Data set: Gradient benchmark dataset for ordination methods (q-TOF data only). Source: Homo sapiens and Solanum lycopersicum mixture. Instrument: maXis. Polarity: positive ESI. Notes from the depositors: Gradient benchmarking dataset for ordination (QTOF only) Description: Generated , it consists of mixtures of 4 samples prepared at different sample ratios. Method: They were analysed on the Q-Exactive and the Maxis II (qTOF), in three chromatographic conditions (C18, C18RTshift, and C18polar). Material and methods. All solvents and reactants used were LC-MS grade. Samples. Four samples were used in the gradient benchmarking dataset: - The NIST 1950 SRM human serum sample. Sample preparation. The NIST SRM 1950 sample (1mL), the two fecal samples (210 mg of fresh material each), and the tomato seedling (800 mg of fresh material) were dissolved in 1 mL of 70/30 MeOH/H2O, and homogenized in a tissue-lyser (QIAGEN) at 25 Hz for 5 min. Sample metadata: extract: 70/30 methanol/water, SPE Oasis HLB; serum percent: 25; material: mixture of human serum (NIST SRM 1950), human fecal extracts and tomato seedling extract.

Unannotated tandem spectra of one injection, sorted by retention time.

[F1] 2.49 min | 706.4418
706.4513 100
602.0229 11
581.2378 7
260.1095 7
435.2145 6
622.0217 6
385.1892 6
229.1556 6
421.8918 6
673.3150 6
329.0702 5
166.0828 5
400.0670 5
542.2228 5
245.1319 5

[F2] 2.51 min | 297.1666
285.1594 100
225.1386 47
212.1300 46
211.1239 44
166.0852 42
272.1489 37
152.0689 33
180.1013 27
126.0910 27
286.1644 26
178.0846 24
124.0735 23
271.1418 21
213.1353 21
270.1346 20
164.0698 20
198.1163 18
269.1285 18
226.1442 17
136.0740 14
122.0949 13
283.1426 13

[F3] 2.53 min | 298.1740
285.1595 100
166.0851 66
126.0903 43
272.1490 43
211.1225 42
213.1392 42
225.1391 40
212.1289 38
178.0861 38
180.1007 31
271.1446 31
152.0691 25
124.0751 22
286.1642 21
226.1452 21
270.1361 16
198.1129 15
148.0751 13
227.1519 12
122.0943 12
167.0904 9
160.0739 9

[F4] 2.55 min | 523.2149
294.1119 100
107.0479 44
236.1062 41
400.1528 26
295.1140 19
272.1508 10
188.0695 10
252.1002 8
401.1569 7
237.1091 6
311.1358 5
340.1286 4
271.1419 4

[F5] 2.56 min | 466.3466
430.3311 100
273.2183 51
431.3321 26
161.1312 22
274.2275 16
255.2097 16
448.3411 13
383.2991 7
133.0635 6
398.0883 6
133.0933 6
256.2161 5
464.1352 5
432.3229 5
413.3200 4
147.1108 4
163.1184 4
182.1105 4
206.0817 4
171.1200 4
156.0988 4

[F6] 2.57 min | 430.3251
430.3314 100
128.0689 21
161.1319 7
273.2222 5
255.2108 5
140.1056 2
156.1003 2
412.3219 2
100.0741 2
158.1156 2
147.1176 1
129.0719 1
162.1374 1

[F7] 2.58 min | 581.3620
456.2849 100
331.1999 71
457.2882 42
180.1002 29
332.2084 16
579.2646 8
579.3618 8
126.0926 8
166.0844 7
198.0967 7
456.1749 7
243.0903 7
289.1903 6
123.0823 6
149.0590 6
249.1247 6
579.3304 6
293.1380 6
152.1026 6
168.1030 6
362.1379 6
330.1966 5

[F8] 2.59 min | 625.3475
622.0284 100
623.0316 30
540.0060 14
468.2486 9
593.3325 7
477.9897 5
558.0168 5

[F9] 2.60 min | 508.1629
309.0859 100
327.0996 28
299.1032 19
310.0887 18
291.0781 18
227.0854 17
490.1595 16
281.0921 15
255.0739 12
237.0626 11
508.1583 8
180.0981 8
263.0774 7
292.0804 6
273.2201 6
251.0832 6
442.1424 6
159.0877 6
316.1550 6
205.0377 5
462.1752 5
183.0540 5

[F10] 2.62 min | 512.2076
367.1441 100
368.1472 33
395.1369 19
374.0668 11
107.0470 11
396.1436 10
261.1006 9
466.2149 9
236.1062 8
369.1529 8
287.1388 7
289.0994 7
387.1706 7
250.1212 6
162.0968 5
315.1541 5
304.0541 4

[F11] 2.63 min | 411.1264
288.0237 100
365.1262 47
260.0284 17
320.0515 17
383.1371 15
289.0265 15
366.1260 12
287.0306 10
286.0237 8
366.0904 5
123.0406 5
384.1398 5
261.0292 4
321.0556 4

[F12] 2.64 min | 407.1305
286.0261 100
288.0231 28
258.0318 21
318.0522 19
287.0291 15
260.0290 5
320.0490 5

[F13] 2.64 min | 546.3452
156.0758 100
546.3527 60
492.3224 39
510.3348 38
528.3450 30
110.0693 27
337.2512 21
493.3264 17
511.3359 15
529.3399 10
157.0808 5
338.2570 5
319.2393 5
446.3108 4

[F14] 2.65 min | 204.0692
167.0701 100
189.0171 47
139.0538 45
202.0352 31
150.0435 23
195.0627 22
166.0662 22
152.0604 21
175.0248 21
169.0728 20
140.0611 19
190.0210 18
173.0094 18
200.0258 18
201.0077 16
149.0153 16
191.0044 14
194.0599 14
126.0480 13
153.0629 13
151.0522 13
187.0302 13

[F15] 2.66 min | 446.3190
428.3147 100
430.3302 47
429.3184 29
271.2068 16
161.1317 16
273.2206 15
128.0695 10
431.3349 9
255.2089 7
156.1012 5

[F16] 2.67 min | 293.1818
108.0792 100
168.1013 88
150.0910 17
274.2153 16
109.0840 11
169.1010 11
246.2228 10
150.0657 9
122.0982 8
207.1078 7
284.1495 7
146.0958 6
164.0748 6
268.0539 6
123.0393 5
275.2268 5
124.0802 5
206.1109 5
233.1658 5

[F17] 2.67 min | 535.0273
302.9877 100
348.9768 47
188.0749 39
319.9922 30
303.9922 21
301.9814 18
320.9944 11
278.9857 11
285.1328 10
454.3287 10
293.9580 9
365.9722 9
347.9723 9
349.9848 9
120.0783 9
350.9813 9
135.0467 8
123.0392 8
107.0498 7
137.0625 7
304.9882 7
533.2391 7

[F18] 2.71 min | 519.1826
519.1897 100
473.1883 32
474.1884 18
367.1454 17
107.0477 12
374.1790 10
261.0974 9
475.1894 6
473.1458 6
413.1600 6
400.1479 5
354.1594 5
301.1667 4
368.1465 4
207.0652 3
151.0353 3
252.0972 3
285.1617 3
413.1291 3
209.1284 3
501.1790 3
278.1299 3

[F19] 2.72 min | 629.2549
294.1118 100
400.1536 96
107.0474 38
506.1974 38
342.1492 37
417.1859 27
401.1566 26
236.1087 21
295.1114 18
507.1941 15
311.1341 14
188.0691 9
180.1014 8
343.1493 7
181.0930 7
197.1257 7
502.2459 7
377.1696 6
400.1095 6
329.1511 6
523.2209 6
108.0539 6

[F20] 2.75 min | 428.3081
428.3135 100
128.0694 18
271.2049 11
161.1301 7
100.0748 7
412.3228 4
145.1004 3
175.0810 3
140.1042 3
253.1954 3
156.1040 3
410.3078 3
91.0473 3
255.2148 3
152.0248 2
133.1031 2
109.0634 2
321.2168 2
121.0650 2
119.0823 2
156.0774 2
244.1129 2

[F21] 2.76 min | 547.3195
298.1672 100
422.2433 54
297.1593 34
272.1521 30
299.1713 21
423.2492 19
271.1436 10
273.1549 6
225.1375 5

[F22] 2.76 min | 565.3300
422.2419 100
315.1696 77
423.2470 41
424.2571 21
412.2574 19
316.1744 17
300.1810 16
547.3283 15
441.2602 13
299.1745 13
425.2593 12
255.1479 12
287.1740 11
548.3309 10
133.0650 9
394.2158 8
440.2538 7
563.3616 7
180.1045 6
256.1504 5

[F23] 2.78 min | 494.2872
414.3365 100
415.3421 17
396.3259 17
494.2938 10
397.3275 9
416.3462 8
274.2226 8
398.3411 6
368.3344 5
413.3256 5

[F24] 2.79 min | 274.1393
189.0542 100
115.0536 23
161.0593 17
143.0471 17
171.0450 16
147.0439 14
123.0423 14
274.1423 10
133.0622 8
190.0548 7
152.1060 6
162.0651 5
172.0451 5
151.0958 4
105.0705 4

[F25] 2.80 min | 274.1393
189.0537 100
115.0528 35
143.0474 33
161.0582 32
123.0431 24
147.0426 23
171.0463 21
133.0623 21
190.0581 8
119.0469 6
116.0585 5
151.1001 5
153.0127 5
105.0658 5

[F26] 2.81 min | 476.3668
458.3620 100
459.3637 32
112.0734 12
113.0772 9
460.3703 7
299.2386 5
105.0665 5
137.0943 4

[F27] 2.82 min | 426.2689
301.1907 100
426.2738 25
302.1944 15
300.1836 12
272.1534 8
122.0948 6
180.0994 5

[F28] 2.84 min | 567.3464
424.2587 100
300.1815 86
549.3457 55
299.1747 37
425.2685 30
550.3457 22
257.1621 19
565.3766 17
301.1845 14
285.1554 10
184.0739 9
406.2496 9
139.0332 9
274.1649 8
286.1669 8
120.0803 8
407.2663 7
265.1414 7
167.0681 7
423.2731 7
547.3475 7
191.0735 7

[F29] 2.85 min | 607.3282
484.2782 100
359.1945 64
358.1879 21
485.2841 21
357.1801 19
180.1027 19
303.1717 10
482.1378 8
360.2021 7
484.1983 6
166.0842 6
302.1546 5
181.0999 5
482.2578 5
299.1746 4
438.2204 4
143.1213 4

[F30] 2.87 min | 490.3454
273.2212 100
412.3215 36
255.2104 32
135.0796 27
161.1315 27
443.3162 20
274.2238 19
147.0789 13
149.0954 12
383.2953 11
413.3228 9
395.2928 9
256.2149 7
444.3180 6
147.1158 4

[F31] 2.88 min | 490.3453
273.2210 100
161.1314 41
255.2103 35
135.0795 34
412.3192 34
274.2247 22
149.0947 16
443.3146 15
147.0795 14
383.2932 10
256.2128 8
413.3243 7
395.2932 6
147.1152 5
159.1162 5
444.3169 5
162.1354 5
472.3375 5
215.1779 4
173.1325 4

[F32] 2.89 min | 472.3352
273.2218 100
161.1302 51
255.2113 41
135.0792 21
149.0973 16
412.3214 16
274.2244 15
147.0816 10
159.1163 10
107.0853 9
136.0818 8
443.3214 8
256.2111 8
161.0974 7
413.3229 7
472.3373 7
119.0841 7
147.1151 6
173.1310 6
149.1322 6
395.2869 6
458.3609 6

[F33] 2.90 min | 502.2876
382.3451 100
502.2933 39
383.3498 25
345.1411 11
113.9650 6
168.0994 5
180.1049 4

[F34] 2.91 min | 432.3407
414.3362 100
415.3403 29
112.0738 11
273.2211 6
161.1314 6
416.3429 4
255.2118 4

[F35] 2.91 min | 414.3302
273.2219 100
255.2070 54
112.0759 48
149.0956 48
97.0631 41
133.0960 41
84.0785 37
161.1329 37
175.1108 30
256.2187 27
163.1093 26
289.1129 25
255.1786 25
108.0794 24
162.1299 24
199.1449 24
369.1411 24
396.3202 23
131.0508 23
398.3432 23
98.0912 22
108.0549 21

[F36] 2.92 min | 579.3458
422.2442 100
423.2504 80
436.1755 57
424.2550 55
547.3312 30
299.1723 22
454.1829 21
300.1830 20
437.1805 18
425.2619 18
548.3306 15
316.1172 12
298.1706 9
394.2144 9
408.2294 9
329.1848 8
561.2581 8
304.1215 8
549.3436 8
577.2980 8
577.3376 7
297.1618 7

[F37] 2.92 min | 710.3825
710.3880 100
585.3045 43
293.1293 13
586.3142 11
708.4249 11
460.2258 9
181.0521 6
583.3623 6
229.1525 4
461.2212 4
399.1910 4
584.2910 4
584.3549 4
458.2676 4
133.0665 4
459.2090 3
458.2143 3
343.1743 3
587.2908 3
188.0691 3
236.1007 3
331.0862 3

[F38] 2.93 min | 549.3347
299.1748 100
424.2585 72
301.1902 63
549.3422 62
426.2728 56
300.1797 33
425.2630 18
427.2766 14
302.1927 13
423.2497 6
547.3256 6
422.2437 5

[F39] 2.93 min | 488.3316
271.2053 100
273.2226 87
428.3149 86
472.3460 53
161.1299 37
429.3195 36
412.3188 35
488.3342 25
149.0950 25
272.2068 23
430.3283 21
381.2754 20
253.1974 18
473.3446 17
135.0798 16
164.1063 15
255.2111 13
410.3006 13
274.2216 13
189.1646 11
443.3130 11
147.1174 11

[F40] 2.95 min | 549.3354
301.1896 100
424.2588 96
549.3425 77
426.2740 76
300.1823 69
299.1746 42
425.2627 36
427.2778 20
302.1935 17
166.0860 6

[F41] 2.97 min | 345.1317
201.0458 100
166.0766 54
203.0431 27
165.0696 23
202.0483 14
167.0807 6
260.0383 5

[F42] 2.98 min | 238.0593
137.0139 100
142.0628 50
143.0730 46
178.0408 36
165.0092 30
102.0441 27
170.0585 21
128.0589 20
206.0364 18
139.0106 17
167.0067 16
129.0449 15
115.0497 11
144.0727 9
155.0190 8
116.0453 7
163.0307 7
157.0236 6
180.0436 6
171.0636 6
91.0513 5
103.0509 5

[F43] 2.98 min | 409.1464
206.0361 100
208.0598 97
220.0518 78
238.0625 56
334.0842 54
170.0597 43
294.0886 33
260.0470 33
165.0090 31
208.0360 29
248.0471 29
377.1259 24
222.0499 17
178.0411 16
232.0523 16
288.0414 16
240.0594 15
336.0822 14
176.0332 14
303.0887 13
221.0557 11
207.0402 11

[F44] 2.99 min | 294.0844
149.0148 100
220.0523 91
151.0122 26
222.0487 20
192.0570 16
185.0781 12
221.0554 11
156.0803 11
248.0505 11
142.0394 9
140.0469 8
150.0182 8
186.0826 8
115.0494 7
128.0481 7
192.0208 7
188.0711 6
177.0100 6
204.0225 6
213.0772 6
133.0697 6
157.0937 5

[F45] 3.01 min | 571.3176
300.1813 100
466.2340 63
299.1758 48
299.1416 44
549.3450 32
467.2353 32
322.1635 31
323.1709 30
571.3250 25
447.2451 23
446.2398 23
424.2625 19
321.1552 19
448.2560 17
148.0707 13
550.3420 13
425.2642 13
301.1853 10
315.1692 9
464.2153 6
281.1597 6
406.2107 6

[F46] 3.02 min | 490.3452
430.3308 100
273.2209 67
412.3202 37
490.3522 36
383.2937 33
431.3346 28
161.1315 28
255.2101 25
472.3420 17
274.2240 14
413.3215 11
384.2961 9
161.0955 7
165.0897 7
121.0629 6
178.1219 6
256.2141 5
473.3473 5
147.1158 5
432.3378 4

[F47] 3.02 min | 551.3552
426.2744 100
300.1821 63
301.1895 61
551.3583 56
299.1748 30
427.2778 29
549.3425 11
302.1936 11
425.2656 10
424.2578 6

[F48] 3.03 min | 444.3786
444.3828 100
428.3162 40
271.2011 23
273.2211 17
255.2113 12
161.1334 10
150.0927 7
156.1006 7
168.1064 6
410.3052 6
253.1656 6
429.3081 6
197.1153 6
126.0911 5
406.2237 5
130.0639 5
285.1576 5
249.1525 5
301.1657 5
218.1171 5
321.1207 5
271.0910 4

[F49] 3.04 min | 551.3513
426.2744 100
301.1903 65
551.3582 43
427.2779 28
300.1822 21
302.1934 12
299.1749 9

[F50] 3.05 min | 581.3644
424.2557 100
422.2434 66
423.2498 52
300.1835 51
549.3380 33
425.2622 28
299.1742 23
547.3311 20
257.1669 15
550.3442 12
180.1008 10
285.1572 9
394.2109 9
301.1832 8
329.1824 7
245.1589 6
350.2226 6
548.3280 5
330.1876 4
96.0837 4

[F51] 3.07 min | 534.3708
474.3566 100
534.3788 46
299.2368 38
475.3610 31
427.3216 25
456.3465 23
317.2471 23
516.3695 16
281.2228 10
457.3472 9
300.2407 8
428.3221 7
255.2088 7
517.3669 7
476.3637 6
161.0947 5
178.1225 5
161.1301 5
147.1153 4

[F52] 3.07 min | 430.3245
273.2213 100
255.2110 57
414.3378 49
161.1321 40
383.2943 33
121.0633 20
274.2214 17
165.0898 15
384.2957 14
412.3145 13
159.1158 12
415.3343 12
147.0801 10
161.0940 8
256.2126 8
413.3128 8
95.0842 7
140.1065 7
179.1069 7
123.1158 7
213.1653 7
162.1330 7

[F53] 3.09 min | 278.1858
191.0848 100
218.1084 72
205.1001 58
233.1321 57
117.0685 43
204.0926 34
203.0842 34
179.0842 34
178.0772 33
105.0681 32
155.0846 29
192.0899 27
91.0524 21
193.0995 19
129.0688 17
217.1000 13
234.1357 12
219.1116 12
115.0536 11
141.0687 9
206.1027 8
190.0775 7

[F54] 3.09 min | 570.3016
430.3287 100
273.2211 60
490.3504 47
383.2946 44
412.3184 34
431.3364 28
491.3528 19
510.2875 18
472.3379 18
161.1304 11
255.2073 9
413.3200 8
178.1265 6
278.1897 6
196.1351 6
473.3443 6
161.0981 6
552.2892 6
180.0347 5
384.2958 5
274.2222 5
156.0996 5

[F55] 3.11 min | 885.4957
885.5039 100
593.3322 51
468.2502 39
760.4371 27
343.1618 25
594.3342 17
761.4324 16
344.1699 12
883.4973 12
469.2527 10
456.2437 10
180.0988 10
155.0706 8
470.2581 8
581.3388 8
305.1849 6
173.0829 5
595.3516 5
591.3173 5
102.0564 5
144.0635 5
466.2495 5

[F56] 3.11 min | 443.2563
343.1639 100
126.0910 65
168.1012 63
318.1708 52
344.1625 52
181.0826 49
147.1120 43
166.0890 43
176.0995 39
148.1161 28
119.0502 28
276.1683 28
428.3230 27
441.2830 26
228.1058 26
287.2012 26
137.0561 26
180.1001 26
209.0788 26
345.1651 25
121.0645 24
275.1451 24

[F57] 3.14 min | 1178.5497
274.0941 100
155.0702 49
204.0844 45
292.1027 38
186.0765 33
144.0656 25
197.0464 20
173.0843 19
138.0558 18
217.0779 18
275.0941 14
168.0613 13
120.0785 11
367.1620 11
189.0881 11
167.0357 10
179.0358 10
256.0807 10
213.1113 10
622.0186 10
288.1200 9
126.0558 9

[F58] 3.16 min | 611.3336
168.1004 100
293.1849 73
150.0905 65
275.1757 54
294.1902 19
108.0819 14
180.0999 14
166.0863 13
233.1628 11
276.1783 10
151.0923 6
148.0763 5
292.1679 5
414.3016 4

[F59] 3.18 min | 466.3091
337.2529 100
412.2838 98
227.1419 54
319.2403 51
213.1631 47
209.1308 43
199.1475 37
413.2880 29
227.1802 28
158.0804 27
159.1146 23
338.2538 21
185.1316 17
225.1623 17
211.1476 17
147.1167 15
171.1155 15
295.2397 14
201.1618 14
229.1597 13
320.2447 13
145.1006 13

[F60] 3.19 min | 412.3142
112.0737 100
410.3068 80
337.2491 62
159.1148 49
273.2238 41
394.3069 40
187.1461 39
195.1171 39
213.1633 37
255.2136 37
147.1133 35
145.1010 34
271.2034 32
135.1176 29
161.1316 28
84.0819 28
227.1833 28
107.0855 26
229.1540 26
273.1537 26
147.0494 25
162.1228 24
